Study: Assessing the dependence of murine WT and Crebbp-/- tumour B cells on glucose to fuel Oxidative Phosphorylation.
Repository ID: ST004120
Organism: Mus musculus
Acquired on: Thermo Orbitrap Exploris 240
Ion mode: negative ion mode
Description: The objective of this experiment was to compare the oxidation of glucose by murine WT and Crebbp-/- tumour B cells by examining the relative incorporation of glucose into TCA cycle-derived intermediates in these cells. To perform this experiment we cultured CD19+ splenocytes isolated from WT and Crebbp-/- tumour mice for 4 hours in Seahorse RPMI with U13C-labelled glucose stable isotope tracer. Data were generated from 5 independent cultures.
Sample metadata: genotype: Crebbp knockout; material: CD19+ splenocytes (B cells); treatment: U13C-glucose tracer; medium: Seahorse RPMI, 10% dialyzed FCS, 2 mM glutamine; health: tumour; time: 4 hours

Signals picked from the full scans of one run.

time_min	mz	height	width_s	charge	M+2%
16.21	118.918	7.9e4	4	-	-
16.21	232.925	6.3e4	4	-	-
16.21	206.950	5.5e4	41	-	-
16.21	394.851	4.1e4	36	-	-
16.23	103.999	4.3e4	217	-	-
16.25	91.022	4.9e5	11	-	-
16.25	94.993	4.2e5	60	-	-
16.25	224.916	6.5e4	75	-	-
16.26	120.972	6.4e4	208	-	-
16.26	200.957	5.5e4	105	-	-
16.28	264.908	3.8e4	54	-	-
16.30	222.915	1.8e5	202	-	-
16.30	74.025	1.1e5	11	-	-
16.33	180.958	1.1e5	202	-	-
16.33	246.930	8.0e4	123	1	-
16.33	234.945	5.6e4	108	-	-
16.38	195.906	1.3e5	4	-	-
16.38	117.929	1.0e5	4	-	-
16.38	272.883	5.5e4	4	-	-
16.38	192.911	4.6e4	7	-	-
16.41	96.970	4.2e5	47	-	-
16.43	91.022	4.8e5	10	-	-
16.43	156.943	1.7e5	201	-	-
16.45	74.025	1.1e5	7	-	-
16.45	196.936	6.1e4	197	-	-
16.46	262.907	1.3e5	129	-	-
16.46	328.879	8.8e4	64	-	-
16.50	162.960	1.8e5	19	-	-
16.51	172.958	3.7e5	76	-	-
16.51	194.952	1.1e5	183	-	-
16.53	91.022	5.1e5	9	-	-
16.54	165.058	7.0e4	29	-	-
16.58	192.920	4.5e4	170	-	-
16.59	117.929	7.9e4	4	-	-
16.66	195.906	2.0e5	4	-	-
16.66	272.883	9.5e4	6	-	-
16.66	192.911	6.9e4	8	-	-
16.69	73.030	3.9e5	26	-	-
16.73	74.025	1.0e5	10	-	-
16.74	165.058	6.5e4	42	1	-
16.74	78.959	6.4e4	206	-	-
16.84	117.929	1.3e5	4	-	-
16.86	162.960	1.4e5	6	-	-
16.86	74.025	1.1e5	14	-	-
16.86	294.912	5.4e4	123	-	-
16.92	165.019	3.8e4	145	-	-
17.02	91.022	4.9e5	29	-	-
17.07	73.030	3.8e5	22	-	-
17.07	74.025	1.1e5	7	-	-
17.15	254.919	1.2e5	181	-	-
17.17	74.025	1.1e5	5	-	-
17.19	91.022	4.6e5	26	-	-
17.19	169.098	3.6e5	70	-	-
17.27	96.970	4.1e5	38	-	-
17.29	94.993	4.3e5	124	-	-
17.32	73.030	3.9e5	27	-	-
17.32	195.906	2.0e5	4	-	-
17.32	117.929	1.9e5	4	-	-
17.32	272.883	8.7e4	7	-	-
17.32	114.934	8.2e4	7	-	-
17.32	192.911	7.5e4	5	-	-
17.32	118.918	4.6e4	5	-	-
17.37	74.025	1.1e5	12	-	-
17.42	165.058	6.4e4	18	-	-
17.44	169.098	4.0e5	23	-	-
17.45	162.960	1.0e5	10	-	-
17.47	237.124	3.5e5	124	-	-
17.55	195.906	1.4e5	4	-	-
17.55	272.883	7.4e4	3	-	-
17.58	191.020	1.3e5	195	-	-
17.60	162.960	9.1e4	6	-	-
17.67	154.960	5.3e4	174	-	-
17.68	73.030	3.9e5	11	-	-
17.73	91.022	4.6e5	4	-	-
17.76	165.058	6.6e4	9	-	-
17.85	169.098	4.8e5	18	-	-
17.85	74.025	1.1e5	6	-	-
17.86	73.030	3.9e5	22	-	-
17.86	162.960	9.4e4	12	-	-
17.91	580.258	9.9e4	209	-	-
17.91	165.058	6.1e4	21	-	-
17.93	98.025	2.8e5	23	-	-
17.93	117.929	6.3e4	4	-	-
17.95	74.025	1.1e5	6	-	-
17.98	91.022	4.9e5	22	-	-
18.00	169.098	4.8e5	5	-	-
18.01	172.970	1.4e5	171	-	-
18.03	74.025	1.2e5	4	-	-
18.06	90.971	4.2e5	142	-	-
18.08	169.098	4.7e5	23	-	-
18.09	74.025	1.1e5	6	-	-
18.18	163.062	7.9e5	16	-	-
18.18	96.970	3.8e5	6	-	-
18.18	168.961	5.0e4	167	-	-
18.19	91.022	5.0e5	16	-	-
18.21	74.025	1.1e5	7	-	-
18.28	96.970	3.9e5	73	-	-
18.28	250.948	1.8e5	190	-	-
18.28	162.960	7.6e4	4	-	-
18.30	74.025	1.2e5	12	-	-
18.33	162.960	8.2e4	16	-	-
18.35	93.001	1.2e5	269	-	-
18.53	74.025	1.1e5	7	-	-
18.56	328.925	1.4e5	189	-	-
18.61	169.098	4.7e5	18	-	-
18.66	91.022	4.9e5	22	-	-
18.66	94.993	4.2e5	36	-	-
18.69	162.960	7.4e4	10	-	-
18.73	194.906	5.5e5	4	-	-
18.73	74.025	1.2e5	25	-	-
18.78	90.971	4.5e5	55	-	-
18.79	116.929	6.5e5	4	-	-
18.79	169.098	5.1e5	7	-	-
18.79	117.929	6.2e4	4	-	-
18.79	123.946	5.9e4	11	-	-
18.95	169.098	5.5e5	9	-	-
18.95	74.994	1.4e5	201	-	-
18.95	92.035	5.3e4	259	-	-
18.99	169.098	5.6e5	4	-	-
19.01	188.954	5.2e4	165	-	-
19.03	268.071	6.7e4	140	-	-
19.03	256.890	4.7e4	160	-	-
19.03	164.939	4.3e4	127	-	-
19.05	162.960	1.0e5	20	-	-
19.05	140.966	5.4e4	201	-	-
19.05	266.038	4.8e4	136	-	-
19.06	170.997	3.7e5	173	-	-
19.06	135.093	3.3e5	4	-	-
19.06	264.037	4.1e4	154	-	-
19.08	73.030	4.0e5	59	-	-
19.08	74.025	1.2e5	12	-	-
19.13	195.906	2.1e5	4	-	-
19.13	117.929	1.1e5	4	-	-
19.13	192.911	6.8e4	9	-	-
19.13	118.918	6.4e4	28	-	-
19.13	114.934	4.9e4	6	-	-
19.14	305.994	7.3e4	156	-	-
19.14	165.058	6.7e4	21	-	-
19.14	371.966	4.5e4	26	-	-
19.16	170.997	5.0e5	6	-	-
19.16	411.958	4.4e4	20	-	-
19.17	240.022	5.8e4	128	-	-
19.20	81.046	6.2e5	10	-	-
19.20	149.108	4.5e5	9	-	-
19.20	165.021	2.5e5	19	-	-
19.20	190.016	6.0e4	19	-	-
19.20	354.878	4.9e4	31	-	-
19.22	140.025	6.1e5	11	1	-
19.22	235.121	2.9e5	17	-	-
19.22	162.960	1.6e5	12	-	-
19.22	292.192	7.9e4	20	-	-
19.22	155.044	6.7e4	14	-	-
19.22	235.170	6.1e4	21	-	-
19.22	141.021	5.0e4	17	-	-
19.22	111.000	4.8e4	15	-	-
19.24	221.155	2.1e5	17	1	-
19.24	473.283	1.2e5	18	1	-
19.24	281.151	4.5e4	19	-	-
19.25	308.057	7.2e4	28	-	-
19.25	314.886	7.2e4	195	-	-
19.25	336.327	4.7e4	23	-	-
19.25	90.010	4.5e4	16	-	-
19.25	286.014	3.9e4	26	-	-
19.25	355.187	3.9e4	14	-	-
19.27	406.902	1.0e5	140	-	-
19.27	206.155	3.7e4	13	-	-
19.28	205.160	3.8e5	20	1	-
19.28	444.199	1.0e5	42	1	-
19.28	361.260	7.4e4	14	-	-
19.30	73.030	4.4e5	19	-	-
19.30	312.011	1.9e5	38	1	-
19.30	162.960	1.5e5	20	-	-
19.30	290.029	1.3e5	43	-	-
19.30	189.132	1.3e5	19	-	-
19.30	527.133	3.9e4	19	-	-
19.31	149.108	6.4e5	8	-	-
19.31	154.947	2.3e5	27	-	-
19.31	228.932	1.5e5	36	-	-
19.31	272.019	1.4e5	48	-	-
19.31	165.058	8.3e4	14	-	-
19.31	226.181	6.3e4	17	-	-
19.31	294.904	4.3e4	21	-	-
19.31	236.125	4.3e4	20	-	-
19.33	106.041	1.8e5	6	-	-
19.33	83.025	8.5e4	6	-	-
19.33	244.906	3.7e4	35	-	-
19.35	232.925	1.8e5	29	-	-
19.35	173.958	1.5e5	28	-	-
19.35	174.955	1.0e5	25	-	-
19.35	188.939	9.5e4	45	-	-
19.38	377.983	7.3e4	33	-	-
19.38	183.082	4.0e4	13	-	-
19.39	204.913	5.0e4	34	-	-
19.43	194.940	5.9e4	38	-	-
19.46	313.931	4.7e4	30	-	-
19.51	235.954	7.5e4	35	-	-
19.57	80.965	7.4e5	8	-	-
19.57	76.988	5.8e4	8	-	-
19.62	186.104	6.6e5	4	-	-
19.62	157.123	6.3e5	19	-	-
